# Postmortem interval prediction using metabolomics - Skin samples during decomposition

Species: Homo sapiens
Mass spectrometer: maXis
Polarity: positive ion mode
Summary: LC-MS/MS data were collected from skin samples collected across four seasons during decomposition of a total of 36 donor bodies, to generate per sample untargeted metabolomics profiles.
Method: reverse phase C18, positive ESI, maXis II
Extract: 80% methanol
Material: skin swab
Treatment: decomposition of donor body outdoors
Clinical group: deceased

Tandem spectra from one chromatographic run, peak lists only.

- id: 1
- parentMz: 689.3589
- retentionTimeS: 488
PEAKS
117.0931/36
184.0703/12
197.0089/17
311.0542/12
423.1982/13
479.2654/14
480.2594/15
497.2661/22
687.4990/12
689.3641/100
END

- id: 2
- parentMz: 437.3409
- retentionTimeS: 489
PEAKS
140.9678/66
149.0942/65
180.0968/79
189.1638/73
223.0853/64
418.3075/72
419.3545/100
421.3349/76
421.3636/64
422.3586/84
END

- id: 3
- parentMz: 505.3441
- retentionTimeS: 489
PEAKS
170.1098/17
233.0872/15
250.1378/16
449.3659/16
463.3585/17
464.3503/23
481.3674/13
485.3969/18
503.3758/20
505.3437/100
END

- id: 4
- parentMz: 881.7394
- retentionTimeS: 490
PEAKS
155.0877/23
383.3198/28
394.2191/25
401.3371/32
441.3706/100
442.3763/26
586.4577/24
625.5133/25
878.6194/34
879.6625/26
END

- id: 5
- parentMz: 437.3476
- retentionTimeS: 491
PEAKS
137.1322/51
147.1010/56
163.1089/57
245.1467/60
271.2388/66
290.1956/67
343.2368/56
373.2811/57
418.3817/59
421.3145/100
END

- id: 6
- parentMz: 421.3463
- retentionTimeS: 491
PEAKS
159.1185/13
163.1553/12
180.9861/14
230.1979/11
243.2130/12
257.2181/10
269.2104/16
284.2422/14
367.1904/13
421.3423/100
END

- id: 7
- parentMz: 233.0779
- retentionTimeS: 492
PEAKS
159.0755/12
233.0755/100
END

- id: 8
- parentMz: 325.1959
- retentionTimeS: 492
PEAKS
111.1189/12
137.1363/11
201.1727/17
243.1998/12
267.2628/17
285.1891/14
285.2758/81
286.2757/15
306.2306/10
325.2006/100
END

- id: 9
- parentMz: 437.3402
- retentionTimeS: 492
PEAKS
167.9981/14
191.1766/11
207.1653/12
209.1573/14
267.1687/12
401.3327/11
405.3293/11
420.3593/14
421.3719/14
437.3429/100
END

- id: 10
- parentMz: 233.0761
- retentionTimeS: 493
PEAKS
232.9030/10
233.0279/12
233.0851/100
END

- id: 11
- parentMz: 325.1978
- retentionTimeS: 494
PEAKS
81.0665/8
85.1050/9
109.1104/8
111.1137/12
149.1348/10
275.2740/10
285.2834/10
286.2610/8
323.2658/12
325.2005/100
END

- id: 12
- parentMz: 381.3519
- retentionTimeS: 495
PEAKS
95.0801/51
108.0938/53
117.0693/42
123.1216/43
131.0651/55
159.1172/100
173.1037/45
173.1247/51
352.0594/50
379.2264/49
END

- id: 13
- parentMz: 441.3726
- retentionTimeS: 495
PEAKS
95.0912/17
109.1043/12
121.0685/12
178.1286/13
191.1020/15
202.1507/13
257.2284/12
424.3598/12
439.3452/42
441.3674/100
END

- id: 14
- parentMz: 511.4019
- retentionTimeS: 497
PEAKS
95.0791/9
98.1098/9
123.1255/11
128.1150/11
154.1003/9
157.1283/9
177.0872/11
189.0900/10
189.1128/39
511.3970/100
END

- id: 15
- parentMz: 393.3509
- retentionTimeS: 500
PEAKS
93.0696/30
107.0862/27
111.0993/24
135.1152/30
139.1502/32
147.1003/26
157.0965/28
311.2631/29
391.3222/36
393.3492/100
END

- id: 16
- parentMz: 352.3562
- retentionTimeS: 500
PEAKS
88.0641/6
88.1116/9
97.0688/7
195.1121/9
265.2592/5
317.2590/7
331.1415/7
350.2519/10
350.2984/7
352.3521/100
END

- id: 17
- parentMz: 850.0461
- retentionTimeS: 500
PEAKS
153.0999/34
184.0722/36
255.2021/31
337.2176/29
403.2996/29
468.3644/33
808.0049/100
809.0149/24
847.5732/52
850.0444/45
END

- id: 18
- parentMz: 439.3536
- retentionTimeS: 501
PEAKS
109.0990/14
134.0592/11
161.0900/15
170.1174/13
199.1513/20
205.1389/12
233.1926/12
247.1666/15
419.3222/12
439.3519/100
END

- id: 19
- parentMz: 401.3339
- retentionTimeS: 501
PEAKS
194.1140/28
205.1947/31
229.1450/26
247.2394/46
257.1727/32
382.3140/36
383.3326/100
399.2318/50
399.2932/49
399.3292/78
END

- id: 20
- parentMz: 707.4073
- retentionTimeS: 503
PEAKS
115.0742/42
117.0938/80
175.1315/100
233.1718/70
350.2591/48
365.1374/70
366.1370/69
483.3583/76
651.3185/58
705.3746/60
END

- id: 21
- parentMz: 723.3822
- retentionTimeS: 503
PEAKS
291.2209/10
365.1541/12
415.3455/18
499.1305/12
612.2583/10
667.3349/8
720.5001/10
721.5170/9
721.5496/11
723.3929/100
END

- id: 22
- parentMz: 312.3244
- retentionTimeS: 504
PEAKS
97.0930/3
121.0816/2
125.1314/2
144.1388/2
175.0927/4
293.2169/3
310.2719/2
312.3242/100
END

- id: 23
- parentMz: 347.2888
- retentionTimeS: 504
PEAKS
152.0986/21
167.9908/14
347.2882/100
END

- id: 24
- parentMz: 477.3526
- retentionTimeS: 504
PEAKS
78.9510/11
97.1106/15
147.1095/15
165.0935/12
170.9843/17
233.1468/19
279.2241/24
318.2852/13
393.1715/12
477.3539/100
END

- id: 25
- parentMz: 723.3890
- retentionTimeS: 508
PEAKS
337.0922/6
499.1443/6
521.2568/4
555.2058/8
611.2674/7
667.2989/8
667.3265/8
668.3392/4
721.4128/4
723.3897/100
END

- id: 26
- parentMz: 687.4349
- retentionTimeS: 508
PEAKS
179.0387/46
225.0379/58
227.1254/51
297.0168/100
315.0403/80
383.2083/56
401.2247/60
427.1650/45
483.2268/56
613.3638/57
END

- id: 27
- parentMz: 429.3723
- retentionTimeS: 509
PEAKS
175.0780/10
233.1538/12
256.1790/12
295.2301/10
396.3513/10
411.3413/15
412.3763/12
427.2887/12
427.3584/100
429.3672/88
END

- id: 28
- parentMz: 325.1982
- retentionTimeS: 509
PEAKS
85.0980/9
193.1275/7
217.1929/8
279.9115/9
283.2448/8
285.0145/8
307.1900/9
307.2540/14
323.2863/9
325.2014/100
END

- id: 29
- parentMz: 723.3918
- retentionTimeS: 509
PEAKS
184.0778/9
281.1255/7
337.1045/13
337.1595/8
661.5683/8
667.3302/8
721.3822/14
721.4247/18
721.5120/10
723.3956/100
END

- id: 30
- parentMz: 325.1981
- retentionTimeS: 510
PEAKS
111.1194/60
137.0037/82
173.0994/98
232.2213/100
269.1341/95
END

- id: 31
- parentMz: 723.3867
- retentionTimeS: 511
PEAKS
337.1034/6
521.2552/7
522.2812/4
537.1922/5
555.2030/8
611.2562/7
667.3146/12
668.3211/4
721.5121/4
723.3928/100
END

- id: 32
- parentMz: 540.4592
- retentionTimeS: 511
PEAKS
81.0736/11
125.0913/10
138.0927/12
156.0972/17
397.2849/10
522.4105/15
522.4466/13
537.4073/17
538.3955/12
540.4584/100
END

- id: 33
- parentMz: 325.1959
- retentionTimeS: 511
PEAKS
239.1133/10
243.8877/3
323.1913/10
325.1965/100
END

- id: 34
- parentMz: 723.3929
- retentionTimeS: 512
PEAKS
295.2447/6
319.1485/7
337.1068/10
555.2116/6
611.2507/8
667.3260/19
668.2906/9
720.5705/7
721.4845/14
723.3915/100
END

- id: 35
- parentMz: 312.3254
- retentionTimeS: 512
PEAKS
147.1090/17
149.0338/9
185.1245/11
286.0343/13
312.3269/100
END

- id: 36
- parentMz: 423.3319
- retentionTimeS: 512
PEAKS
93.0643/34
95.0895/29
119.0805/29
180.9868/100
187.1478/43
245.2209/33
259.2315/38
259.2512/39
339.2715/58
421.3500/70
END

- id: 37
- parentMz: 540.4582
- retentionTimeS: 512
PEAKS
121.1020/15
149.0573/16
156.0988/27
171.1021/15
184.0811/17
282.2772/20
290.1082/15
458.4030/14
537.4100/22
540.4610/100
END

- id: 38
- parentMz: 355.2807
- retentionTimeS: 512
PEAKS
97.0876/14
97.0998/10
111.1243/14
161.1312/16
195.1902/11
279.2253/9
349.1949/10
353.2466/6
353.2703/10
355.2779/100
END

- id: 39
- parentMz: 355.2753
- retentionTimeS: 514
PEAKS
153.0866/53
177.0261/94
215.1456/98
227.1098/65
313.3029/100
330.3158/55
331.2747/42
353.2283/69
353.2750/82
353.3464/53
END

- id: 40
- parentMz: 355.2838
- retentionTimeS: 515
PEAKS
113.1365/13
157.1009/7
197.1288/10
252.0049/8
255.2885/11
353.2593/4
353.2893/10
353.3257/13
355.2842/100
END

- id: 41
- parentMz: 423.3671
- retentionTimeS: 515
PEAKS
95.0879/67
97.1052/60
107.0891/79
121.1032/67
189.1560/100
205.1985/92
269.2212/99
270.2392/84
327.2678/92
421.3221/64
END

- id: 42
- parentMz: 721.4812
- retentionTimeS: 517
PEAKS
145.0875/65
175.1419/61
184.0716/86
227.1221/71
291.0772/70
390.2621/69
558.4860/56
718.4976/55
719.4574/74
719.5439/100
END

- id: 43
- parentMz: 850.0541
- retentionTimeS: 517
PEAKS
309.2496/23
429.3573/30
430.3842/29
431.3382/40
505.3891/27
533.3739/37
619.3311/21
682.4276/24
807.9772/100
848.5516/26
END

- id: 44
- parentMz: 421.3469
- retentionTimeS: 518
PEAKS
167.0992/7
180.9884/11
191.1747/20
217.1540/26
219.1595/9
243.1630/10
403.3230/10
404.3329/9
419.3247/8
421.3523/100
END

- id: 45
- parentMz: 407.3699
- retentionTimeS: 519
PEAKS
95.0721/51
95.0898/54
154.0821/71
163.1376/53
171.1141/53
175.1514/100
177.1729/73
203.1742/94
267.1805/48
391.3044/53
END

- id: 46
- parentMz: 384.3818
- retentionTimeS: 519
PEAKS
145.1030/10
181.1806/10
228.1621/12
271.1893/10
271.2437/10
338.2177/10
338.3491/12
345.1761/13
364.2654/10
384.3816/100
END

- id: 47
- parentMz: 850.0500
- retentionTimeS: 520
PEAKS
171.1154/24
175.1399/39
228.9168/38
323.2581/26
377.2145/24
383.2570/23
675.9561/36
807.9774/96
808.0015/100
850.0532/76
END

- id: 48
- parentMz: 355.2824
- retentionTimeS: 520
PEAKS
83.0883/10
111.1172/12
173.1252/12
183.2095/13
184.0802/9
255.0601/12
321.1649/20
335.3078/9
353.3279/18
355.2862/100
END

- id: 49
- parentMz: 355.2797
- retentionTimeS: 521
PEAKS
85.1056/12
97.0992/4
159.1113/14
209.1344/15
255.1077/7
315.2232/13
353.1225/12
353.3259/6
355.2758/100
END

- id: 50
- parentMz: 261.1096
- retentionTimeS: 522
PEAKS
257.8620/5
261.1070/100
END

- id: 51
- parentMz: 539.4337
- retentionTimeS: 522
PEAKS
81.0616/8
107.0870/9
125.0943/11
209.1122/10
250.2543/12
252.1790/9
282.2601/9
286.0115/9
537.4022/8
539.4282/100
END

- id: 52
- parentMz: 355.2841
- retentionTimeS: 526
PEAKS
181.1523/16
285.2883/12
355.2798/100
END

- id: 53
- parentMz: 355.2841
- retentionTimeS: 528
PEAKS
201.9576/71
243.1398/57
294.3059/64
321.2506/59
321.3318/100
353.2298/87
END

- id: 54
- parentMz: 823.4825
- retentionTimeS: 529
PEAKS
355.0001/3
581.2195/4
637.2716/6
711.3267/3
767.4163/6
767.4748/3
821.4388/11
821.5681/4
821.6166/3
823.4807/100
END

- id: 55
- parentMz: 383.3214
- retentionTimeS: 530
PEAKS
109.0713/71
111.1166/71
123.1194/71
141.1213/80
181.0025/79
195.1163/100
226.2231/96
305.1060/71
341.2719/73
365.3193/77
END

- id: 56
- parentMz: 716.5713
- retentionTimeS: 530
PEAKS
133.0854/16
171.1465/20
252.2488/18
264.2661/100
363.2657/15
483.3683/16
536.4987/32
537.5253/15
698.5707/39
714.5657/21
END

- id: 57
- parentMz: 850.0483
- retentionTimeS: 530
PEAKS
157.1300/23
273.1975/23
391.1154/24
505.3828/26
543.9412/23
678.8934/24
807.9208/46
807.9730/100
808.9911/36
850.0463/52
END

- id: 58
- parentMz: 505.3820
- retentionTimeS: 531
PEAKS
83.0412/22
95.0895/14
199.1702/13
205.1270/15
209.1277/17
224.1197/14
322.2363/13
465.3171/13
503.3093/14
505.3829/100
END

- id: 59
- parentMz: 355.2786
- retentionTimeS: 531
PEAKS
179.1448/17
184.1153/19
187.1804/12
203.1673/19
212.1589/20
214.1178/12
284.2935/18
331.3000/7
353.2827/23
355.2830/100
END

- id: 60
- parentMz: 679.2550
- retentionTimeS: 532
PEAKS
167.0938/21
184.0761/26
337.0897/26
338.1115/34
365.1387/100
366.1284/42
367.2006/42
675.5508/22
676.4650/23
677.4636/29
END

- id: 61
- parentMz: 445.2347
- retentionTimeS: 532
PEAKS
181.1484/21
191.0926/29
198.2224/19
233.0803/21
329.2848/19
348.2634/21
443.2867/44
443.3202/26
443.3600/28
445.2316/100
END

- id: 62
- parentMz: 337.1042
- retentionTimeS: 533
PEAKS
95.0904/2
221.2294/3
263.1621/3
267.1480/4
317.2888/3
335.1765/2
337.1023/100
END

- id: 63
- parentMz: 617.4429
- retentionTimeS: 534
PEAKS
175.1329/23
265.2252/16
279.1896/17
291.9089/16
295.0257/15
318.1415/14
411.3546/14
597.4762/13
615.4562/21
617.4360/100
END

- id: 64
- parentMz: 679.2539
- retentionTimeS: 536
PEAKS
337.1050/48
340.3521/48
365.0356/13
365.1351/100
366.1419/28
402.2564/10
495.2693/10
663.4504/26
677.4767/24
677.5195/26
END

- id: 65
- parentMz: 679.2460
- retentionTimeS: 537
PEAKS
264.2598/18
337.1046/37
338.1060/19
340.3478/21
365.0578/16
365.1371/100
366.1297/21
367.1312/12
371.2090/12
677.5244/12
END

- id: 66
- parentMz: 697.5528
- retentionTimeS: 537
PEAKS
252.2745/15
264.2623/100
265.2669/13
282.2759/22
502.5007/14
520.4863/29
682.5488/36
683.5371/18
695.5543/33
697.5594/78
END

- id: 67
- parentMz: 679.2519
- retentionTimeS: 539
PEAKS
137.1342/22
184.0686/22
337.0901/50
365.1313/100
550.4716/24
660.5492/23
663.4324/26
677.4647/25
677.5317/52
677.5824/24
END

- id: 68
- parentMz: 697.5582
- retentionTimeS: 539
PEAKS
184.0724/20
252.2685/15
261.1058/14
264.2663/80
485.3560/14
520.5087/31
682.5480/24
695.4592/17
695.5365/38
697.5571/100
END

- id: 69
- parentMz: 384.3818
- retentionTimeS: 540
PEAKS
100.0834/9
111.1200/9
123.1161/11
195.1767/11
269.2148/9
295.3122/8
327.2962/8
350.3438/10
366.2406/9
384.3789/100
END

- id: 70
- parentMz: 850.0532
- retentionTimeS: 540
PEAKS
243.2041/22
337.1086/27
431.9604/21
675.9421/25
807.9614/94
808.0049/100
808.9748/40
847.5554/42
847.6353/28
850.0559/23
END

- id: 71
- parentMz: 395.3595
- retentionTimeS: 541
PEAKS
111.1187/62
145.0967/88
147.0859/64
147.1008/58
187.1517/57
201.1609/68
222.2091/58
313.2777/59
393.3023/100
393.3423/69
END

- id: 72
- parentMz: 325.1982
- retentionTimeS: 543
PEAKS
149.1222/11
151.0793/13
177.0998/6
201.1617/6
283.2214/7
323.1982/8
323.2728/11
325.1946/100
END

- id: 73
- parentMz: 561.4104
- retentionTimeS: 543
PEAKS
111.0634/34
177.1301/52
180.1097/27
223.2486/27
225.1598/27
309.2654/28
338.0787/26
384.2544/27
559.3782/31
561.4062/100
END

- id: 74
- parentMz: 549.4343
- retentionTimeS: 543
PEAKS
119.0828/45
241.1869/57
262.2556/41
263.0793/43
281.2162/42
283.2521/49
533.3909/52
534.4583/71
546.4620/48
547.4513/100
END

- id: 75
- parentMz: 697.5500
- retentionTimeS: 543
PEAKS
184.0719/91
227.1194/28
264.2740/30
318.3217/26
362.2256/27
411.3416/33
635.3906/26
680.4803/28
695.4638/37
695.5370/100
END

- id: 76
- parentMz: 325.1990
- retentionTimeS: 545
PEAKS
95.0855/75
213.0531/35
291.2703/100
323.2198/73
END

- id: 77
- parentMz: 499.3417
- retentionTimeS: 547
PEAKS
105.0355/7
211.1314/6
228.0879/5
368.2811/6
394.3481/5
496.3614/5
496.3914/5
497.4220/8
497.4528/7
499.3406/100
END

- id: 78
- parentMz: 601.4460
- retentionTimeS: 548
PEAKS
123.0965/11
233.1620/11
317.1731/100
318.1711/40
343.1736/11
365.1318/14
395.3564/12
598.4839/13
599.4601/16
601.4489/90
END

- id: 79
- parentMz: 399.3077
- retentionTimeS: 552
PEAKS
99.1130/88
111.1175/100
138.1337/59
139.1520/68
161.1983/52
163.1604/82
197.1324/55
256.2068/65
275.1861/65
297.2766/54
END

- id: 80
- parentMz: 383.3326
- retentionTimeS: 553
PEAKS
111.0697/50
123.0984/60
123.1166/50
156.0632/75
163.1442/59
175.1116/45
176.1207/78
216.1155/59
247.2456/100
312.3284/39
END

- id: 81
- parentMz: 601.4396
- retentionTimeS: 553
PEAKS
227.1373/9
317.1734/96
318.1712/30
319.1910/21
411.3589/84
412.3680/16
413.3450/9
413.3726/18
599.4555/16
601.4393/100
END

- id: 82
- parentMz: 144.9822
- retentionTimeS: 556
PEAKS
121.9636/100
144.9832/68
END

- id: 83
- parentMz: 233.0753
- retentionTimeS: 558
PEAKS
233.0776/100
END

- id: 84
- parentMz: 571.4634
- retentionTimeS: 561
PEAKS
157.0919/3
201.1700/3
215.1836/4
261.1387/6
383.3543/3
411.3604/100
412.3130/5
412.3647/37
413.2805/3
413.3689/6
END

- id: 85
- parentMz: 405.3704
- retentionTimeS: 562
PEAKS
139.0589/17
153.0946/31
163.0801/50
173.1461/23
180.1847/23
181.1165/19
223.1136/16
293.2516/18
318.1931/16
405.3735/100
END

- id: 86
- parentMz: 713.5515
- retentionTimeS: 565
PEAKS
183.1368/6
352.1717/6
370.3544/6
374.0154/6
379.2975/7
535.4286/7
678.6084/6
710.5919/9
711.5816/12
713.5455/100
END

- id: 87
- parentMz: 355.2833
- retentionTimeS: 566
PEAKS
126.9992/16
234.1486/8
314.0278/9
353.1923/18
355.2799/100
END

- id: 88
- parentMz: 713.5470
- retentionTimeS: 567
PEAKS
151.1355/8
157.1246/7
173.0403/7
252.1737/7
281.2445/8
283.2708/8
399.2502/7
711.4964/8
711.6033/10
713.5515/100
END

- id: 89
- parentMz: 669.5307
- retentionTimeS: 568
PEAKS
95.0237/8
108.0931/7
118.0878/8
121.1037/8
330.1925/7
351.2426/8
365.1456/10
667.4797/9
667.5226/13
669.5242/100
END

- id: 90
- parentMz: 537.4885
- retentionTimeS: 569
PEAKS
95.0843/10
109.0979/14
167.1513/10
179.1832/10
239.2208/17
262.2614/18
263.2468/11
296.2000/12
489.7453/11
537.4916/100
END

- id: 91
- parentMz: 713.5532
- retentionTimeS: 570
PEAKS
196.1689/5
301.2688/4
307.1842/4
323.2617/5
423.3605/4
573.4924/5
662.6036/5
710.5328/8
711.3945/5
713.5523/100
END

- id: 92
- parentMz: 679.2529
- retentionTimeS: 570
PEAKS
167.1454/4
217.1979/6
337.1031/55
338.1041/11
365.1350/100
366.1358/31
676.4667/4
677.4005/5
677.4520/6
677.5313/24
END

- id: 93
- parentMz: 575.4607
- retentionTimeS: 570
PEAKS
137.1217/6
317.1728/7
319.2083/12
320.1888/6
337.0917/10
447.3165/7
459.3591/6
556.5145/5
573.4573/10
575.4608/100
END

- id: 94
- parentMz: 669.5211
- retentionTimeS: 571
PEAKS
118.0776/8
187.0836/8
233.1480/5
256.1572/5
365.1057/5
365.1406/6
386.2151/5
429.3727/6
667.4846/6
669.5213/100
END

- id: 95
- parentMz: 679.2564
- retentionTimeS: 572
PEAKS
184.0671/10
267.1681/9
285.0248/12
337.0993/70
365.1200/100
366.1323/17
367.1432/9
399.3113/12
676.4762/12
677.5162/24
END

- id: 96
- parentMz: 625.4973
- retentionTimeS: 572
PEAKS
118.0899/5
206.1936/5
265.2087/7
267.1060/5
287.2378/6
337.1113/5
428.3546/5
623.3806/5
623.4622/5
625.4991/100
END

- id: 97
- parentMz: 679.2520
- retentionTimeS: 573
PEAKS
243.0935/6
337.1009/43
338.0893/11
338.1062/11
365.1321/100
366.0966/8
366.1361/24
675.5226/9
677.4696/14
677.5343/19
END

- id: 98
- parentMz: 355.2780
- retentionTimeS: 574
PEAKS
107.0845/93
222.0542/100
END

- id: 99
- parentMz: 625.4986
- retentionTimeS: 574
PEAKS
171.1246/6
195.1028/7
225.1537/6
319.2276/6
341.2722/6
412.2864/7
559.4876/6
621.9938/8
623.4594/11
625.4990/100
END

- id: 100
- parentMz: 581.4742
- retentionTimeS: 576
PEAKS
165.1361/12
189.1051/11
227.1804/14
267.1672/9
281.2352/14
299.2545/24
322.2871/10
344.2672/11
579.4616/15
581.4750/100
END
